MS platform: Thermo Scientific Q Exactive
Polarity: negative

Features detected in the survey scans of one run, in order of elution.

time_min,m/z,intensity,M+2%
5.89,106.987,3.3e4,-
5.89,392.938,2.3e4,-
5.90,263.012,1.3e5,-
5.90,355.920,2.0e4,-
5.90,362.960,1.8e4,-
5.90,139.040,1.8e4,-
5.90,244.963,1.5e4,-
5.91,127.997,1.3e5,-
5.91,72.993,5.1e4,-
5.91,144.074,3.0e4,-
5.91,361.187,2.4e4,-
5.91,427.018,2.3e4,-
5.91,349.187,2.3e4,-
5.91,169.850,2.1e4,-
5.91,145.014,1.9e4,-
5.91,492.990,1.9e4,-
5.91,320.997,1.8e4,-
5.91,236.980,1.8e4,-
5.92,328.984,1.1e5,-
5.92,316.979,9.7e4,-
5.92,352.946,7.2e4,-
5.92,368.977,4.5e4,-
5.92,363.202,2.0e4,-
5.93,137.061,2.1e4,-
5.93,321.155,2.0e4,-
5.93,230.103,1.8e4,-
5.93,158.910,1.7e4,-
5.93,112.923,1.6e4,-
5.93,379.197,1.4e4,-
5.94,148.906,9.5e4,-
5.94,410.987,3.9e4,-
5.94,83.050,2.7e4,-
5.94,469.029,2.6e4,-
5.95,177.077,1.1e5,-
5.95,161.936,2.4e4,-
5.95,313.910,2.1e4,-
5.95,129.031,1.7e4,-
5.95,458.909,1.5e4,-
5.95,158.995,1.5e4,-
5.96,91.030,2.2e4,-
